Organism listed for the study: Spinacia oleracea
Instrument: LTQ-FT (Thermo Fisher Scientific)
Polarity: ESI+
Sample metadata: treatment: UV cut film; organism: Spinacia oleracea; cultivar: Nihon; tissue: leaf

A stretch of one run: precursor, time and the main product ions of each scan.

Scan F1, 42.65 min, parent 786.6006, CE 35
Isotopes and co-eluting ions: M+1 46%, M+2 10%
[
339.2923 = 3
386.9901 = 4
417.3681 = 3
445.4125 = 3
476.1263 = 9
502.4960 = 13
503.8709 = 81
504.5073 = 55
521.5417 = 4
522.2643 = 100
573.2979 = 9
601.3657 = 4
603.3031 = 18
644.2442 = 19
678.6966 = 4
]

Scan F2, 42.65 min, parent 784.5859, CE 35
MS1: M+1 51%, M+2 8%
[
387.1400 = 17
427.9410 = 8
445.0928 = 5
502.1791 = 91
502.8582 = 6
504.4971 = 71
505.4291 = 14
520.4620 = 21
521.4653 = 5
522.5159 = 31
523.3409 = 14
600.2880 = 5
601.2551 = 42
641.6852 = 3
642.4725 = 49
643.4751 = 100
685.4163 = 16
686.4744 = 7
710.6509 = 20
713.3535 = 11
724.3832 = 83
741.4817 = 11
765.8249 = 9
766.6058 = 7
]

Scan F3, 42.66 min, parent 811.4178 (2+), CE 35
[
308.1000 = 4
657.6678 = 4
666.0561 = 33
666.9822 = 6
671.0754 = 3
679.7042 = 46
680.4543 = 68
722.6335 = 25
723.5062 = 5
727.4399 = 4
728.0905 = 9
736.2393 = 65
736.9653 = 100
780.2461 = 4
788.0983 = 18
788.9705 = 6
792.8670 = 5
793.5152 = 9
994.3609 = 5
995.4189 = 5
1065.3579 = 14
1066.3375 = 8
1164.4775 = 25
1165.4907 = 22
1166.5117 = 6
1221.4714 = 12
1222.4240 = 12
1223.5188 = 4
]

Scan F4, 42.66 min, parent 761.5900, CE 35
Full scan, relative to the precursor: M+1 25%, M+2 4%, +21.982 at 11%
[
273.0389 = 13
307.2716 = 12
325.2899 = 18
333.3624 = 22
351.0610 = 13
423.3086 = 14
446.4770 = 7
448.1837 = 35
471.2612 = 20
476.4982 = 54
477.4509 = 23
478.4945 = 77
495.2077 = 15
496.3241 = 100
497.3335 = 49
504.4729 = 55
505.3350 = 72
524.4462 = 29
525.4500 = 48
553.2656 = 10
577.4606 = 21
578.7211 = 11
603.2281 = 10
615.4350 = 15
736.3463 = 16
743.5508 = 38
]

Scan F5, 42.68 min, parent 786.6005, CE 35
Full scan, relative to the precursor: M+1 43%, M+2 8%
[
366.1927 = 9
388.6764 = 14
503.0718 = 29
504.2474 = 63
505.4092 = 5
520.2090 = 5
521.3923 = 11
522.2441 = 100
524.1671 = 4
601.3328 = 3
613.4252 = 5
644.2723 = 7
655.3257 = 4
674.2899 = 10
]

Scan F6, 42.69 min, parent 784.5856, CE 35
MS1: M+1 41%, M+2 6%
[
245.2712 = 18
270.2190 = 9
283.1076 = 5
474.2723 = 9
502.4267 = 97
503.7440 = 6
504.3903 = 100
520.2000 = 83
521.7770 = 30
522.5932 = 14
528.2382 = 20
600.5161 = 12
601.3217 = 7
622.8427 = 7
641.4464 = 19
642.7064 = 25
643.4963 = 78
685.7020 = 18
688.1393 = 8
724.2546 = 74
725.1411 = 8
753.4445 = 26
766.7357 = 14
]

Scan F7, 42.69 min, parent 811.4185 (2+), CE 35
[
308.3149 = 3
666.1003 = 25
666.9869 = 3
671.1709 = 2
679.7713 = 36
680.4948 = 39
681.4462 = 2
722.5888 = 17
723.3961 = 4
727.6277 = 5
736.5538 = 100
737.4144 = 13
788.0822 = 17
788.9232 = 3
793.1127 = 7
794.0355 = 4
994.4311 = 5
995.4439 = 2
1065.3978 = 8
1066.3800 = 5
1164.5084 = 18
1165.4954 = 12
1166.5830 = 4
1221.5126 = 11
1222.5298 = 7
1223.4786 = 3
]

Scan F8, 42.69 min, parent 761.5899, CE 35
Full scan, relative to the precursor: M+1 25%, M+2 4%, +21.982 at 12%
[
284.0372 = 6
319.1842 = 11
476.2628 = 51
477.9540 = 64
478.8334 = 6
496.1514 = 9
497.4376 = 56
502.4988 = 8
504.3292 = 100
505.3257 = 8
523.2914 = 7
524.5043 = 26
525.5724 = 49
560.3475 = 11
577.8294 = 16
578.6344 = 23
620.3496 = 13
663.5339 = 9
743.3292 = 17
]

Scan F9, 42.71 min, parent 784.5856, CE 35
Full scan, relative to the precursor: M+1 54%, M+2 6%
[
310.0741 = 9
388.4513 = 4
424.5162 = 5
476.3396 = 5
502.3522 = 20
504.5161 = 100
505.1771 = 4
519.4083 = 16
520.3257 = 48
522.3435 = 36
555.9875 = 17
601.3268 = 10
622.6437 = 6
642.2184 = 16
643.4200 = 84
652.8940 = 14
724.2916 = 84
725.1433 = 23
741.3437 = 12
766.2957 = 14
]

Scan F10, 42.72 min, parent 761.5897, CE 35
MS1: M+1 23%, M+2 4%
[
265.1512 = 4
385.4526 = 7
403.4515 = 4
451.1375 = 7
476.3969 = 20
477.8867 = 39
479.3585 = 30
494.4406 = 7
496.2759 = 78
497.2996 = 21
499.5803 = 7
504.3518 = 100
505.6673 = 39
507.5782 = 7
524.3025 = 82
552.3770 = 5
574.7195 = 28
577.5250 = 36
589.7016 = 4
619.5836 = 13
645.1388 = 20
653.3941 = 14
743.8904 = 10
]

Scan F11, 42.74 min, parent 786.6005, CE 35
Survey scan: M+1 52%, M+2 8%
[
389.1169 = 5
437.4141 = 7
500.2605 = 14
502.2409 = 7
504.4180 = 100
505.2764 = 10
520.3532 = 39
521.4190 = 6
522.3951 = 55
523.8133 = 18
603.2217 = 31
624.4947 = 6
626.2531 = 20
631.2532 = 13
688.5400 = 10
750.0942 = 9
]

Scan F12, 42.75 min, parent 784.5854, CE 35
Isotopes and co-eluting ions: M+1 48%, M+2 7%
[
311.1061 = 9
387.4400 = 23
412.1406 = 10
479.3629 = 29
502.3951 = 72
503.7131 = 23
504.5260 = 47
505.4481 = 12
520.3300 = 47
521.5203 = 10
522.1902 = 64
523.1918 = 29
544.3592 = 7
579.3865 = 8
600.5961 = 38
601.3333 = 70
642.4474 = 100
643.4941 = 79
671.2221 = 13
701.9238 = 19
715.8450 = 17
724.4460 = 77
766.4152 = 55
767.0449 = 39
768.2638 = 6
]
